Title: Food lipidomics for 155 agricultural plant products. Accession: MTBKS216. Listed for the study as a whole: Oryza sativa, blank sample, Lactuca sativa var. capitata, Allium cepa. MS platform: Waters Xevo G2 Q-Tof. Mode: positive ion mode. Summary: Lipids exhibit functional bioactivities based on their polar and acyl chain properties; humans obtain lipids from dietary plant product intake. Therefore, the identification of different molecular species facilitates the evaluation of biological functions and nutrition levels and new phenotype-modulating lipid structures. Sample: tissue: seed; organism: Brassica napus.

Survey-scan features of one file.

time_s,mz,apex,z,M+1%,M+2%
434,674.5899,9.9e2,-,-,-
434,965.8478,8.7e2,-,-,-
434,749.6914,8.6e2,-,-,-
434,199.1683,8.0e2,-,-,-
434,237.1702,6.7e2,-,-,-
434,975.8273,6.7e2,-,-,-
434,957.7993,6.3e2,-,-,-
434,226.1829,4.0e2,-,-,-
434,1041.8863,3.7e2,-,-,-
434,956.8011,3.3e2,-,-,-
435,1044.9111,1.1e3,-,-,-
435,941.7755,1.1e3,-,-,-
435,444.4003,8.9e2,-,-,-
435,413.2634,5.3e2,-,-,-
435,979.7949,5.1e2,-,-,-
435,902.7840,4.4e2,-,-,-
435,1005.8249,3.7e2,-,-,-
435,228.1953,1.8e3,-,-,-
435,449.3345,1.0e3,-,-,-
435,338.3397,9.3e2,-,-,-
435,926.8148,5.5e2,-,-,-
435,749.6030,4.1e2,-,-,-
435,952.7989,3.3e2,-,-,-
435,940.8042,1.6e3,-,-,-
435,1064.8609,1.3e3,-,-,-
435,931.7845,1.1e3,-,-,-
435,1022.8426,8.2e2,-,-,-
435,1007.8336,8.0e2,-,-,-
435,517.3014,8.0e2,-,-,-
435,992.8577,7.2e2,-,-,-
435,944.8093,6.5e2,-,-,-
435,959.8277,5.6e2,-,-,-
435,737.6633,4.1e2,-,-,-
436,673.5863,1.5e3,-,-,-
436,1028.8566,1.1e3,-,-,-
436,1015.8884,7.7e2,-,-,-
436,977.8102,6.9e2,-,-,-
436,1013.8975,5.9e2,-,-,-
436,750.6608,5.7e2,-,-,-
436,1008.8619,5.5e2,-,-,-
436,1039.8545,4.5e2,-,-,-
436,1048.8682,4.1e2,-,-,-
436,874.7487,3.8e2,-,-,-
436,978.7942,3.7e2,-,-,-
436,428.3772,1.1e3,-,-,-
436,863.7449,7.7e2,-,-,-
436,789.6758,7.6e2,-,-,-
436,889.7511,5.5e2,-,-,-
436,293.1777,3.7e2,-,-,-
436,167.0322,3.3e2,-,-,-
436,766.6489,9.4e2,-,-,-
436,267.1451,9.3e2,-,-,-
436,824.7368,6.6e2,-,-,-
436,164.9566,4.4e2,-,-,-
436,123.9332,3.4e2,-,-,-
436,838.7203,3.3e2,-,-,-
436,1033.8930,5.7e2,-,-,-
436,1037.8522,3.9e2,-,-,-
437,1008.8459,7.7e2,-,-,-
437,722.6607,6.6e2,1,48,-
437,973.7698,6.4e2,-,-,-
437,985.8421,4.5e2,-,-,-
437,892.7790,4.2e2,-,-,-
437,163.1300,3.2e2,-,-,-
437,905.7692,8.3e2,-,-,-
437,1029.8665,7.7e2,-,-,-
437,517.2904,7.6e2,-,-,-
437,1063.8695,5.8e2,-,-,-
437,171.1319,5.3e2,-,-,-
437,1054.8703,5.0e2,-,-,-
437,226.1793,4.7e2,-,-,-
437,855.5200,4.5e2,-,-,-
437,1045.8472,4.2e2,-,-,-
437,193.1432,9.6e2,-,-,-
437,1057.8799,7.6e2,-,-,-
437,712.6624,6.6e2,-,-,-
437,955.8069,5.8e2,-,-,-
437,114.0921,5.4e2,-,-,-
437,1023.8430,4.8e2,-,-,-
437,932.8026,3.8e2,-,-,-
438,1002.8403,1.2e3,-,-,-
438,1004.8329,1.1e3,-,-,-
438,738.6562,7.9e2,-,-,-
438,977.8247,6.9e2,1,76,-
438,953.8276,6.0e2,-,-,-
438,928.7935,5.7e2,-,-,-
438,400.3498,5.5e2,-,-,-
438,327.0797,5.3e2,-,-,-
438,207.1576,5.2e2,-,-,-
438,393.2929,4.6e2,-,-,-
438,661.5941,4.4e2,-,-,-
438,869.6643,4.2e2,-,-,-
438,975.8403,3.3e2,-,-,-
438,381.3482,1.4e3,-,-,-
438,994.8338,1.1e3,-,-,-
438,1003.8672,1.0e3,-,-,-
438,1047.8808,7.0e2,-,-,-
438,1018.8318,6.3e2,-,-,-
438,1076.8832,6.0e2,-,-,-
438,891.7878,5.8e2,-,-,-
